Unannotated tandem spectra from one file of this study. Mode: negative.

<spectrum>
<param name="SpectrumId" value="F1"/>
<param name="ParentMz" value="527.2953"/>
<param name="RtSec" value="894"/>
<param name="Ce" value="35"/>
<peak_mz>319.2173 481.2846 320.2210 482.2883</peak_mz>
<intensity>100 45 17 8</intensity>
</spectrum>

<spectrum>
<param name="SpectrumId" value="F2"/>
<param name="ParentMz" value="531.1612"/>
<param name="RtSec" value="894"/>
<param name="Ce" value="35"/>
<peak_mz>355.1124 173.0035 371.0359 356.1160 389.0479</peak_mz>
<intensity>100 63 23 11 6</intensity>
</spectrum>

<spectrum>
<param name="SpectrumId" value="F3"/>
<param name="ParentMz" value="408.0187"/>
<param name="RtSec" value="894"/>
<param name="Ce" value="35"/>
<peak_mz>212.0191 213.0230 173.0046</peak_mz>
<intensity>100 7 6</intensity>
</spectrum>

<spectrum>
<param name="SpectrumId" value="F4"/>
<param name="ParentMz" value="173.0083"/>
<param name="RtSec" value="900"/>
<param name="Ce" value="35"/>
<peak_mz>93.0049 79.8952</peak_mz>
<intensity>100 20</intensity>
</spectrum>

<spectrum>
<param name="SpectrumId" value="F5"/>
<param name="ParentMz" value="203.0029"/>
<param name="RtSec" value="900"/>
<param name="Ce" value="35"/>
<peak_mz>124.0459 160.0730 159.8508 139.0369 185.1138 123.8752 175.0358 157.1198 187.9740 130.0636 188.0432 117.0686 159.0893 121.0271 160.0371 108.0196 159.0414 189.0392</peak_mz>
<intensity>100 100 21 16 15 13 11 11 9 9 8 7 7 6 6 6 6 6</intensity>
</spectrum>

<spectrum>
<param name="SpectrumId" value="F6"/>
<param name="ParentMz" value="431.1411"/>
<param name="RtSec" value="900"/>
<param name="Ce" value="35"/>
<peak_mz>255.0921 175.0431 333.0921 113.0369 255.1861 256.0960 351.0202 363.0367 385.1547 311.1083 193.0553 334.0955 255.1496 384.9753 386.0509 385.1194 173.0091 294.9140</peak_mz>
<intensity>100 70 64 29 23 14 12 12 10 9 9 9 9 6 6 5 5 5</intensity>
</spectrum>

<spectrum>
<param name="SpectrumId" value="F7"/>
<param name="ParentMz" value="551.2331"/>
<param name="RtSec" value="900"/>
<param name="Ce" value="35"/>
<peak_mz>185.0428 409.2075 273.0953 453.2337 365.1813 551.2317 277.1289 321.1552 229.0690 233.1028 427.2180 361.1480 317.1216 189.0765 482.8135 299.1111 255.0850 211.0585</peak_mz>
<intensity>100 33 32 30 21 19 17 15 14 13 11 10 9 9 9 7 7 6</intensity>
</spectrum>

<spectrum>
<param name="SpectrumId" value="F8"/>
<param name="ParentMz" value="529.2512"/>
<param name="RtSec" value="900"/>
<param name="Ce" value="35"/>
<peak_mz>471.2444 472.2473 427.2182</peak_mz>
<intensity>100 17 14</intensity>
</spectrum>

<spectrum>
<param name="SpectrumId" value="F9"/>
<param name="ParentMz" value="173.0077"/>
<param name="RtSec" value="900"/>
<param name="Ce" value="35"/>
<peak_mz>93.0432 79.9648 111.0919 109.0397</peak_mz>
<intensity>100 31 8 6</intensity>
</spectrum>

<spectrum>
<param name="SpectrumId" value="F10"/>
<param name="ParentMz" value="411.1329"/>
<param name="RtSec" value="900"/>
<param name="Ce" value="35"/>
<peak_mz>367.2588 175.0419 235.0840 113.0356 365.0310 343.1365 393.1197 368.2614 343.0718 235.1212 343.1737 342.8572 367.0439 342.9779 191.0904 367.1404 274.9778 176.0458</peak_mz>
<intensity>100 100 65 46 20 17 12 11 10 9 8 7 7 6 6 6 5 4</intensity>
</spectrum>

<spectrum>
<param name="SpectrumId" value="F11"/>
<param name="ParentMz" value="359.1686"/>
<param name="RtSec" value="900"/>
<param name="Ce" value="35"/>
<peak_mz>183.1194 315.1643 113.0345 175.0408 193.0531 291.9107 316.1676 341.0671 217.9512 341.1919 184.1229 279.1133 267.1488</peak_mz>
<intensity>100 93 79 77 56 34 13 11 9 8 8 4 4</intensity>
</spectrum>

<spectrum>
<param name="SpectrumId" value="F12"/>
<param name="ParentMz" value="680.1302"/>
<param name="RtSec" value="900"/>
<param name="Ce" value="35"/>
<peak_mz>578.0966 622.1232 579.0998 534.0704 613.2023 642.1320 490.0444 644.1313 643.1357</peak_mz>
<intensity>100 20 14 14 10 9 7 6 4</intensity>
</spectrum>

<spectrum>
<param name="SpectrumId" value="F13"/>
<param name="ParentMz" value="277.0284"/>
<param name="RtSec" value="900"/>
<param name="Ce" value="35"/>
<peak_mz>197.0635 260.1169 198.0671 164.0866</peak_mz>
<intensity>100 11 9 7</intensity>
</spectrum>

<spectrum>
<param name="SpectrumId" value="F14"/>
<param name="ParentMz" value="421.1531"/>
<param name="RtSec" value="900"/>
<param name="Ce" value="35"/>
<peak_mz>175.0404 245.1044 113.0341 403.1401 352.8857 244.0951 245.0350 375.1035 377.8863 246.1095 245.1615 243.0885 173.0069 353.1364 340.9882 193.0526 176.0438 359.1476</peak_mz>
<intensity>100 89 38 31 27 19 16 14 11 10 9 8 8 7 7 6 5 5</intensity>
</spectrum>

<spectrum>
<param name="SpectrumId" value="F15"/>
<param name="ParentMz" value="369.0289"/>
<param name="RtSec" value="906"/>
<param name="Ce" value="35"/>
<peak_mz>230.9964 289.0714 172.9909 232.0000 151.0395</peak_mz>
<intensity>100 14 9 6 4</intensity>
</spectrum>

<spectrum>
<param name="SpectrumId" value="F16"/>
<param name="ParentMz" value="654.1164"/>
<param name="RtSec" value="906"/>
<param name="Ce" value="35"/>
<peak_mz>535.0806 447.0277 596.1091 552.0822 358.9756 551.0742 403.0022 464.0299 477.1032 536.0832 579.1060 507.0484 491.0543 314.9497 270.9228 463.0222 420.0048 478.1057</peak_mz>
<intensity>100 37 36 26 16 16 15 15 13 13 12 11 9 8 7 7 6 6</intensity>
</spectrum>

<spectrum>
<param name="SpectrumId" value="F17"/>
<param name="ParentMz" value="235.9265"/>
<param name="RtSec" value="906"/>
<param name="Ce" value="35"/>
<peak_mz>145.9350 116.9262 101.9380 209.0078</peak_mz>
<intensity>100 10 9 7</intensity>
</spectrum>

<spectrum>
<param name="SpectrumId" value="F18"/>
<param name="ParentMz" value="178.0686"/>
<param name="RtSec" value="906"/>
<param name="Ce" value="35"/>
<peak_mz>134.0089</peak_mz>
<intensity>100</intensity>
</spectrum>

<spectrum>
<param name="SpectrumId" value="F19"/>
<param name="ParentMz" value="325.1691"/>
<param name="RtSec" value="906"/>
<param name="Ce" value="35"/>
<peak_mz>257.1749 258.1787</peak_mz>
<intensity>100 10</intensity>
</spectrum>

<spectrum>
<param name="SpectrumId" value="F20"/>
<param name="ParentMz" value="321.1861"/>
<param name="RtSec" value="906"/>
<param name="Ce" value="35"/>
<peak_mz>113.0349 303.1734 261.1590 157.0290 276.9226 129.0314 174.9726 145.1370 175.0413 245.1626 263.1281 95.0227 304.1769 99.0179 113.1076 262.1368 262.1623</peak_mz>
<intensity>100 83 48 45 34 18 17 17 16 14 10 8 7 7 5 5 5</intensity>
</spectrum>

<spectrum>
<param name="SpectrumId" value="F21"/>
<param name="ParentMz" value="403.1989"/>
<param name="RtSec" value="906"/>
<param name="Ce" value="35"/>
<peak_mz>227.1504 175.0414 113.0351 228.1540 193.0537 274.9758</peak_mz>
<intensity>100 33 14 11 10 5</intensity>
</spectrum>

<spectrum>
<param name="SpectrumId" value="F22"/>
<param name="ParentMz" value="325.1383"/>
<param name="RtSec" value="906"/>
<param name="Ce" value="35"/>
<peak_mz>257.1503 258.1538</peak_mz>
<intensity>100 11</intensity>
</spectrum>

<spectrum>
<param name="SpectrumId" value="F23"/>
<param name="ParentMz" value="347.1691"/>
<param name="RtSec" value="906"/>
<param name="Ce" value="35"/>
<peak_mz>171.1200 113.0362 329.1569 175.0425 217.9530 329.0682 285.1623 302.8416 157.0301 267.1143 301.1452 279.1608 329.1930 172.1235 193.0549 302.0416 304.0758 330.1608</peak_mz>
<intensity>100 61 55 40 36 32 19 13 12 10 9 9 9 8 7 6 6 6</intensity>
</spectrum>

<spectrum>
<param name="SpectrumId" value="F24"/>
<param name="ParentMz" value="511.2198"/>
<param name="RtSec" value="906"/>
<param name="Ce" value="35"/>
<peak_mz>335.1861 335.0908 322.9210 335.0108 325.9031 402.8771 443.1556 390.7709 336.1892 336.0940 193.0348 340.9318 483.7979 391.7669 442.7711 442.8329 412.9678 465.1426</peak_mz>
<intensity>100 89 35 32 21 16 15 14 14 14 10 10 9 9 9 8 7 7</intensity>
</spectrum>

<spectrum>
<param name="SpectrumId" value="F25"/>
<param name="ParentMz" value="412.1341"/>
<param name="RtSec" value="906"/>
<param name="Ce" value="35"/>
<peak_mz>364.1663 365.1692</peak_mz>
<intensity>100 21</intensity>
</spectrum>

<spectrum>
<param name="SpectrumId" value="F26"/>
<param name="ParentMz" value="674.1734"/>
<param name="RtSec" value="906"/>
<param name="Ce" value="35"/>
<peak_mz>541.1585 629.1758 584.1769 556.1451 542.1613 630.1781 585.1821 482.1449 638.1411 544.1464 464.8521 496.1242 532.7011 557.1489 531.7016 453.1060</peak_mz>
<intensity>100 66 56 30 16 16 10 8 8 7 7 6 5 5 5 4</intensity>
</spectrum>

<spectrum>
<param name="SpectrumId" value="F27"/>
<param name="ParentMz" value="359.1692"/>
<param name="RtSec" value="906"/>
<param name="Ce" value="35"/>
<peak_mz>193.0541 183.1204 113.0355 175.0418 291.9116 184.1238 194.0575 279.1137</peak_mz>
<intensity>100 64 54 48 20 6 5 4</intensity>
</spectrum>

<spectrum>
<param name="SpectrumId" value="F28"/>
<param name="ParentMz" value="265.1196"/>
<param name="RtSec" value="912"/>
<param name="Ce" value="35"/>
<peak_mz>223.1267</peak_mz>
<intensity>100</intensity>
</spectrum>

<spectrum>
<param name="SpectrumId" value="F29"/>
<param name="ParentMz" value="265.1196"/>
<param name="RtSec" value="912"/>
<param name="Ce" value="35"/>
<peak_mz>223.0811</peak_mz>
<intensity>100</intensity>
</spectrum>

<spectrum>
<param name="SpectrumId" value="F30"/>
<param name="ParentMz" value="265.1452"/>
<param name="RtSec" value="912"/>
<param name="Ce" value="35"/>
<peak_mz>223.0907 224.0459</peak_mz>
<intensity>100 13</intensity>
</spectrum>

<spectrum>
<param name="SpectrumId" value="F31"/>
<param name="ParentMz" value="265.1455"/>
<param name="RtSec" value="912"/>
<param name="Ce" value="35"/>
<peak_mz>223.0366</peak_mz>
<intensity>100</intensity>
</spectrum>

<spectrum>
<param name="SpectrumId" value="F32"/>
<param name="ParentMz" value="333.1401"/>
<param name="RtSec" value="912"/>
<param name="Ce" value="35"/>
<peak_mz>265.1459 266.1496 205.1113</peak_mz>
<intensity>100 11 7</intensity>
</spectrum>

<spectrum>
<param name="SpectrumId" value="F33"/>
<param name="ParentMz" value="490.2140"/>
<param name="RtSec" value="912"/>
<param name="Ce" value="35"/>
<peak_mz>314.1653 175.0373 454.2116 315.1691 472.2006 421.8766 453.1198 471.2254 433.1115 455.2144 243.0738 321.0852</peak_mz>
<intensity>100 34 27 18 15 9 5 5 5 5 4 4</intensity>
</spectrum>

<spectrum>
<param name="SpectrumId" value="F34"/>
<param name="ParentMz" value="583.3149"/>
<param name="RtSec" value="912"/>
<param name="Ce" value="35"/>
<peak_mz>515.2171 516.1667</peak_mz>
<intensity>100 24</intensity>
</spectrum>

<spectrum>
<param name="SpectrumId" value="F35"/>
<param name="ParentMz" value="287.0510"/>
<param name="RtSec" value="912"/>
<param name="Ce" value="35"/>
<peak_mz>207.0861 208.0898 223.0827 179.0887</peak_mz>
<intensity>100 9 8 5</intensity>
</spectrum>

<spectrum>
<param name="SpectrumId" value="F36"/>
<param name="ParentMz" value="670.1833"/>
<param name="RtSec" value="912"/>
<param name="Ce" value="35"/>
<peak_mz>591.1871 627.1635 592.1900 582.1296 565.1271 628.1669 626.1533</peak_mz>
<intensity>100 36 20 11 7 5 4</intensity>
</spectrum>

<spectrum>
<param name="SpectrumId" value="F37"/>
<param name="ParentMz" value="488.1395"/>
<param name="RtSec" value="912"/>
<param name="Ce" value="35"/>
<peak_mz>334.0691 313.1084 335.0728 158.0370 312.1071 175.0245 389.7698 420.8401 454.1507 429.2235</peak_mz>
<intensity>100 22 13 12 9 8 7 6 5 4</intensity>
</spectrum>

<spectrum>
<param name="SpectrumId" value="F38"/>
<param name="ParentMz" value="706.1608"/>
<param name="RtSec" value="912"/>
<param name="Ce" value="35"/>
<peak_mz>670.1820 671.1850</peak_mz>
<intensity>100 21</intensity>
</spectrum>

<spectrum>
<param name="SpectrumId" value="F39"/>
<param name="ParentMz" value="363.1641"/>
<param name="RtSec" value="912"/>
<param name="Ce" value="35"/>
<peak_mz>187.1155 175.0416 113.0352 264.0742 233.0290 193.0538 188.1190 125.1092 344.8969 114.0383</peak_mz>
<intensity>100 83 80 23 11 8 8 7 5 4</intensity>
</spectrum>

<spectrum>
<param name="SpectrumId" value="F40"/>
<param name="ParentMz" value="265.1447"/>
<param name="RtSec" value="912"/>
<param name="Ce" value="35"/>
<peak_mz>223.1296 224.1337 94.0386</peak_mz>
<intensity>100 11 5</intensity>
</spectrum>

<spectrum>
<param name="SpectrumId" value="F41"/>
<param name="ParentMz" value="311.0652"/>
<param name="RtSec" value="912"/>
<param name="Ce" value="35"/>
<peak_mz>265.0591 243.0771 266.0626 242.9432</peak_mz>
<intensity>100 22 11 5</intensity>
</spectrum>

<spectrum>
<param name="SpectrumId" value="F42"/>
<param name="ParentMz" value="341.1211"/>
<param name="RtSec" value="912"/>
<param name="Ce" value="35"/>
<peak_mz>311.1437 165.0721 113.0358 199.1172 175.0422 323.1248 255.1487</peak_mz>
<intensity>100 29 27 19 15 10 5</intensity>
</spectrum>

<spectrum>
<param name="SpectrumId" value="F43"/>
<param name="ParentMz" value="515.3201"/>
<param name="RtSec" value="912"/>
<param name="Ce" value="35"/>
<peak_mz>237.1586 471.2898 325.2191 427.2601 281.1889 193.1282 413.2796 453.2779 383.2297 409.2477 472.2930 447.1261 378.9555 365.2177 321.1876 339.1991 295.1692 326.2234</peak_mz>
<intensity>100 80 59 41 33 27 25 20 15 15 14 13 11 10 9 8 7 7</intensity>
</spectrum>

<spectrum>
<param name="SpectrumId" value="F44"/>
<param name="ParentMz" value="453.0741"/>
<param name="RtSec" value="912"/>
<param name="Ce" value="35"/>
<peak_mz>187.0066 384.9517 372.9224 188.0102 384.8745</peak_mz>
<intensity>100 8 6 5 4</intensity>
</spectrum>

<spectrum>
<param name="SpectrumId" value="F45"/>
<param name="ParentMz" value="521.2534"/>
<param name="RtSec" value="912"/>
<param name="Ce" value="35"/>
<peak_mz>327.1927 193.0554 445.2297 369.2070 357.2058 319.2232 385.2033 503.2403 371.2228 345.2051 175.0431 485.2280 453.1229 397.2042 157.0309 328.1962 290.1173 399.2202</peak_mz>
<intensity>100 78 49 44 41 37 31 30 26 24 24 23 22 17 16 16 14 12</intensity>
</spectrum>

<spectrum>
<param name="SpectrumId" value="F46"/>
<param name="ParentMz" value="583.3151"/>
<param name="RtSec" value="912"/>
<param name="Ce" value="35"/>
<peak_mz>515.3205 516.3244</peak_mz>
<intensity>100 20</intensity>
</spectrum>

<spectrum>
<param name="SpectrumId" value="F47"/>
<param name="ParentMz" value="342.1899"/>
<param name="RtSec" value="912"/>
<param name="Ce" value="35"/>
<peak_mz>311.1443 199.1179 312.1479 255.1496</peak_mz>
<intensity>100 21 13 5</intensity>
</spectrum>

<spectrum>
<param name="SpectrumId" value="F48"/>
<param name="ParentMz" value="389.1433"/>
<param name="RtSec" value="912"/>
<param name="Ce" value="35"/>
<peak_mz>321.1550 322.1584 343.1377</peak_mz>
<intensity>100 12 8</intensity>
</spectrum>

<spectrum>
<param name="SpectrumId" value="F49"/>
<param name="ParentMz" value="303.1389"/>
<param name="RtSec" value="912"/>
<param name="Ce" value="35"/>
<peak_mz>113.0364 175.0427 173.0091 95.0241 127.0898 85.0389 223.0837 284.1322 145.0769</peak_mz>
<intensity>100 50 16 11 10 7 7 6 5</intensity>
</spectrum>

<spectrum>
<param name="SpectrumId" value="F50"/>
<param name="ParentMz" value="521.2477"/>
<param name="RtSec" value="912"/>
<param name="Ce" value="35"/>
<peak_mz>327.1870 193.0497 445.2241 369.2012 357.2002 503.2346 385.1976 476.1952 175.0374 371.2169 290.1116 345.1996 485.2226 319.2175 157.0251 462.1410 397.1987 328.1905</peak_mz>
<intensity>100 77 53 45 40 30 30 28 27 24 23 22 22 19 19 16 16 16</intensity>
</spectrum>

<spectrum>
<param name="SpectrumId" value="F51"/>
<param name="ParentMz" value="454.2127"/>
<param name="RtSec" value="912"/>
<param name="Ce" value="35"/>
<peak_mz>340.1223 325.1425 250.1036 379.1732 279.1104 307.1303 341.1259 206.1095 211.0525 436.1997 260.1252 410.2183 296.1286 235.1164</peak_mz>
<intensity>100 26 24 18 17 17 13 11 10 8 7 6 6 5</intensity>
</spectrum>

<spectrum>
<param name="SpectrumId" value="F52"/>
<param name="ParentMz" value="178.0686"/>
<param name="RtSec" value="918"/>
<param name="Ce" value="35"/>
<peak_mz>134.1133</peak_mz>
<intensity>100</intensity>
</spectrum>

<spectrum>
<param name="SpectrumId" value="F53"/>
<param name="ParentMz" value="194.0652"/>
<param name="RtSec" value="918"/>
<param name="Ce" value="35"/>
<peak_mz>150.0138</peak_mz>
<intensity>100</intensity>
</spectrum>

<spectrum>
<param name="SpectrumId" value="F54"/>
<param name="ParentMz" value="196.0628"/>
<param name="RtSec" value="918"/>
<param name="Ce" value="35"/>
<peak_mz>181.0221</peak_mz>
<intensity>100</intensity>
</spectrum>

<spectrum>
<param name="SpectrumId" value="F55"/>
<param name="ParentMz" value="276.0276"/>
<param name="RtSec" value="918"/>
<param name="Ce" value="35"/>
<peak_mz>196.0294 196.9780</peak_mz>
<intensity>100 11</intensity>
</spectrum>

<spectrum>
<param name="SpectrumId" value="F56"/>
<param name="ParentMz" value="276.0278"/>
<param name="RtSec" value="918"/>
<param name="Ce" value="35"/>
<peak_mz>196.0142</peak_mz>
<intensity>100</intensity>
</spectrum>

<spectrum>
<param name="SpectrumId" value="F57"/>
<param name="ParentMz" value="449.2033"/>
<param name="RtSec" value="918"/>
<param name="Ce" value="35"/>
<peak_mz>273.1704 187.0066 330.0283 431.1914 175.0244 299.8887 402.9696 255.1596 367.9421 193.0349 274.1737 413.8893 380.8021 381.8345 387.2019 270.8282 414.0602 343.0024</peak_mz>
<intensity>100 53 37 32 19 14 11 10 10 10 9 9 8 8 8 7 6 6</intensity>
</spectrum>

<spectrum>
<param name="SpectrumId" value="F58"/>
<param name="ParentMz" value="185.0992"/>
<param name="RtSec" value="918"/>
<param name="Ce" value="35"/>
<peak_mz>141.1049 123.0927 142.1084</peak_mz>
<intensity>100 8 5</intensity>
</spectrum>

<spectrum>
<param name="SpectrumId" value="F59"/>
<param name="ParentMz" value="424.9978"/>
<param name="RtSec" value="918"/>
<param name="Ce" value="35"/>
<peak_mz>378.9913 379.9942 389.9842</peak_mz>
<intensity>100 13 10</intensity>
</spectrum>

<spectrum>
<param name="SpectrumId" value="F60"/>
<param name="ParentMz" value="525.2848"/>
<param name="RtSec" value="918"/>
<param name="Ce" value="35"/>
<peak_mz>349.1577 350.1291</peak_mz>
<intensity>100 17</intensity>
</spectrum>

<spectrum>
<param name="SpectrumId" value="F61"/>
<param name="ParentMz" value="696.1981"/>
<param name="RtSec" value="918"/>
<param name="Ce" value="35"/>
<peak_mz>652.1698 608.1437 653.1729 564.1173 609.1466</peak_mz>
<intensity>100 25 18 6 5</intensity>
</spectrum>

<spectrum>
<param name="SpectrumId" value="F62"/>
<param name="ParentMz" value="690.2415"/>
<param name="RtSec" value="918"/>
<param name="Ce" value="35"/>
<peak_mz>645.2420 646.2486 600.2443 654.1151 647.2529 601.2520 515.2705 572.2135 644.2346</peak_mz>
<intensity>100 98 73 10 10 10 6 5 4</intensity>
</spectrum>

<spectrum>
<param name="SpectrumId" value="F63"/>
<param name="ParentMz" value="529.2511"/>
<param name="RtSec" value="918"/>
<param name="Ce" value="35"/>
<peak_mz>471.2441 472.2474 427.2180</peak_mz>
<intensity>100 17 15</intensity>
</spectrum>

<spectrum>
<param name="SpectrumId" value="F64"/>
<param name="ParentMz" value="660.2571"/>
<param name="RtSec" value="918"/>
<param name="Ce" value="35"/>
<peak_mz>570.2527 615.2543 527.2308 571.2592 542.2192 616.2576 528.2338 603.2130 593.2782</peak_mz>
<intensity>100 65 26 16 15 15 6 5 5</intensity>
</spectrum>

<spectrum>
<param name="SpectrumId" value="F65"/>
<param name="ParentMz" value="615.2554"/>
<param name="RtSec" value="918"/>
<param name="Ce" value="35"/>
<peak_mz>571.2604 572.2637 597.2425 541.2477</peak_mz>
<intensity>100 21 14 10</intensity>
</spectrum>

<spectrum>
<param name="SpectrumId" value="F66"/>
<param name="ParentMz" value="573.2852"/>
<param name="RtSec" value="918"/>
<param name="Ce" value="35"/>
<peak_mz>515.3204 516.3241</peak_mz>
<intensity>100 21</intensity>
</spectrum>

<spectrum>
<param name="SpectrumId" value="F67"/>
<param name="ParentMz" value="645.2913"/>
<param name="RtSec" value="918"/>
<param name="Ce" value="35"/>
<peak_mz>599.2806 600.2841</peak_mz>
<intensity>100 20</intensity>
</spectrum>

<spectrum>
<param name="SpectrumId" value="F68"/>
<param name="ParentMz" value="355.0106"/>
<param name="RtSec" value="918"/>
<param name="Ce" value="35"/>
<peak_mz>287.0226 288.0258 311.0253</peak_mz>
<intensity>100 11 6</intensity>
</spectrum>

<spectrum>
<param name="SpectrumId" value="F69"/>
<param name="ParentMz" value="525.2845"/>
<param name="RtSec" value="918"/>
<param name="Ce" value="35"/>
<peak_mz>349.2357 350.2394</peak_mz>
<intensity>100 17</intensity>
</spectrum>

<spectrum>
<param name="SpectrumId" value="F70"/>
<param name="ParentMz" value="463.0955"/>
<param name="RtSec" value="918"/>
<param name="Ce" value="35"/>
<peak_mz>287.0466 288.0503 383.1306</peak_mz>
<intensity>100 9 8</intensity>
</spectrum>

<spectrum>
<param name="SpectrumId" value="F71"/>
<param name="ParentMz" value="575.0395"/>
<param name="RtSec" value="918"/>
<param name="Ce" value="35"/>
<peak_mz>276.0221 196.0578 277.0257 181.0330 298.0063</peak_mz>
<intensity>100 16 8 7 5</intensity>
</spectrum>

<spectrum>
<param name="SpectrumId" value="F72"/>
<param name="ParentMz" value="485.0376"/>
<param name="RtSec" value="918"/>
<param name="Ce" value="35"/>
<peak_mz>405.0799 309.0046 287.0227 406.0832</peak_mz>
<intensity>100 41 25 14</intensity>
</spectrum>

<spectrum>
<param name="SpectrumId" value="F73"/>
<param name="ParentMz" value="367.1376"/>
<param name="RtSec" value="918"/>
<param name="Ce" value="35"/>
<peak_mz>321.0948 113.0342 175.0406 173.0611 191.0887 299.1891 303.1727 309.0333 259.0138 193.0529 239.0944 191.0734 323.0849 348.1746 321.1724 247.1178 294.9043 190.0679</peak_mz>
<intensity>100 89 55 36 36 33 26 24 21 20 19 18 15 15 13 12 11 10</intensity>
</spectrum>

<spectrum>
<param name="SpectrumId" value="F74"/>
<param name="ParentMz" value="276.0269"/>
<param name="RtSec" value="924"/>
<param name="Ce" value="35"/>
<peak_mz>196.0619 197.0660</peak_mz>
<intensity>100 8</intensity>
</spectrum>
